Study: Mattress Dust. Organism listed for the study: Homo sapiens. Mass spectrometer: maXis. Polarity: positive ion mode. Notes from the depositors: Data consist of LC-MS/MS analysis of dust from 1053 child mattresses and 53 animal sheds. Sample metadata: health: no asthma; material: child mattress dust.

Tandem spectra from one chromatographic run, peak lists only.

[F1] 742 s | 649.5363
m/z = 646.474, 647.475, 649.536
relative abundance = 825, 935, 9999

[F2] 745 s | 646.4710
m/z = 281.248, 309.277, 310.282, 643.510, 644.501, 646.472
relative abundance = 632, 4801, 1569, 761, 697, 9999

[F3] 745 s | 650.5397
m/z = 493.387, 647.480, 648.478, 650.540
relative abundance = 544, 1897, 902, 9999

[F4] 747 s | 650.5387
m/z = 283.261, 297.277, 647.477, 648.477, 650.539
relative abundance = 678, 582, 2789, 1332, 9999

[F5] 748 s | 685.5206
m/z = 227.199, 283.261, 311.292, 682.563, 685.520
relative abundance = 871, 782, 529, 881, 9999

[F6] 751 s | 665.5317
m/z = 253.215, 254.217, 283.263, 284.264, 309.278, 310.279, 311.293, 312.296, 663.547, 665.531
relative abundance = 1476, 543, 5693, 832, 5439, 1356, 3418, 582, 2578, 9999

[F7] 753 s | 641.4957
m/z = 227.199, 255.230, 283.262, 284.264, 309.276, 311.292, 639.402, 639.518, 641.494
relative abundance = 943, 863, 8695, 1722, 576, 1279, 544, 876, 9999

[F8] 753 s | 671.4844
m/z = 311.289, 671.485
relative abundance = 531, 9999

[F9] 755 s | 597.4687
m/z = 227.198, 228.205, 597.468
relative abundance = 1467, 644, 9999

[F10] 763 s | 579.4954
m/z = 326.304, 577.479, 579.495
relative abundance = 581, 401, 9999

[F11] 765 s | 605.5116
m/z = 326.305, 605.510
relative abundance = 768, 9999

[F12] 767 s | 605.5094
m/z = 326.310, 605.511
relative abundance = 375, 9999

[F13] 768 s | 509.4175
m/z = 142.940, 507.324, 509.416
relative abundance = 935, 494, 9999

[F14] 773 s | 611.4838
m/z = 551.499, 609.505, 611.485
relative abundance = 517, 737, 9999

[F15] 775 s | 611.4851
m/z = 551.498, 609.504, 611.487
relative abundance = 524, 457, 9999

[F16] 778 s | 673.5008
m/z = 283.261, 307.262, 308.262, 670.521, 673.501
relative abundance = 701, 1479, 497, 561, 9999

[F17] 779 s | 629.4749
m/z = 283.256, 307.261, 629.474
relative abundance = 783, 817, 9999

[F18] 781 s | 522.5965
m/z = 522.596
relative abundance = 9999

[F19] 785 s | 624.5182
m/z = 255.232, 256.234, 621.508, 622.474, 622.509
relative abundance = 9999, 1017, 1306, 525, 660

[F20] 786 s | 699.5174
m/z = 309.278, 697.520, 699.517
relative abundance = 450, 285, 9999

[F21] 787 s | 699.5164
m/z = 699.517
relative abundance = 9999

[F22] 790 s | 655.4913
m/z = 655.492
relative abundance = 9999

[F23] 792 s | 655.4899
m/z = 309.278, 529.350, 655.490
relative abundance = 166, 172, 9999

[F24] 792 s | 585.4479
m/z = 582.481, 583.483, 585.447
relative abundance = 360, 428, 9999

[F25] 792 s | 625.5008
m/z = 255.231, 622.479, 623.490, 625.501
relative abundance = 983, 352, 571, 9999

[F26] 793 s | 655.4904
m/z = 569.377, 655.491
relative abundance = 125, 9999

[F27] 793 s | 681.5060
m/z = 269.248, 270.251, 679.546, 681.506
relative abundance = 620, 259, 524, 9999

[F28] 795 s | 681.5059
m/z = 269.247, 270.251, 311.292, 679.545, 681.506
relative abundance = 1091, 211, 230, 469, 9999

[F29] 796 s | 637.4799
m/z = 255.230, 269.246, 283.262, 635.523, 637.480
relative abundance = 474, 767, 453, 1284, 9999

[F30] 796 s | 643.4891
m/z = 253.214, 267.233, 283.260, 307.260, 641.472, 643.490
relative abundance = 525, 495, 580, 478, 512, 9999

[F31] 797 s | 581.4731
m/z = 164.918, 255.232, 581.474
relative abundance = 460, 473, 9999

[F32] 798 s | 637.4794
m/z = 255.228, 269.246, 270.249, 283.261, 311.293, 511.341, 634.510, 635.521, 637.479
relative abundance = 425, 1341, 443, 584, 548, 316, 344, 1271, 9999

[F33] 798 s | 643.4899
m/z = 640.521, 643.490
relative abundance = 354, 9999

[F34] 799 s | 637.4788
m/z = 269.246, 270.251, 283.261, 311.293, 635.519, 637.480
relative abundance = 2335, 624, 1050, 559, 1377, 9999

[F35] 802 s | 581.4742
m/z = 581.474
relative abundance = 9999

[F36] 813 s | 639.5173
m/z = 283.265, 284.268, 311.292, 637.489, 639.516
relative abundance = 1560, 709, 1341, 395, 9999

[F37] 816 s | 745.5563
m/z = 742.582, 745.555
relative abundance = 422, 9999

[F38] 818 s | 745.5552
m/z = 745.555
relative abundance = 9999

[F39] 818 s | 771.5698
m/z = 771.569
relative abundance = 9999

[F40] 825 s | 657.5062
m/z = 281.255, 654.535, 657.506
relative abundance = 353, 329, 9999

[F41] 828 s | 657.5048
m/z = 284.261, 531.358, 654.533, 655.452, 655.530, 657.506
relative abundance = 82, 185, 114, 128, 117, 9999

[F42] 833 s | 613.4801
m/z = 281.249, 610.516, 611.518, 613.481
relative abundance = 523, 334, 313, 9999

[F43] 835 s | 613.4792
m/z = 281.244, 487.343, 610.505, 611.513, 613.480
relative abundance = 248, 217, 497, 316, 9999

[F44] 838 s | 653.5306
m/z = 283.262, 651.550, 653.531
relative abundance = 1173, 582, 9999

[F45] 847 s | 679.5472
m/z = 283.259, 297.278, 309.275, 311.295, 495.273, 677.576, 679.547
relative abundance = 623, 307, 322, 387, 395, 707, 9999

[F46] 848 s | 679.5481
m/z = 283.262, 309.282, 311.294, 677.571, 679.550
relative abundance = 831, 383, 327, 549, 9999

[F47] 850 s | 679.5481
m/z = 283.261, 310.286, 311.296, 677.568, 679.547
relative abundance = 444, 341, 679, 607, 9999
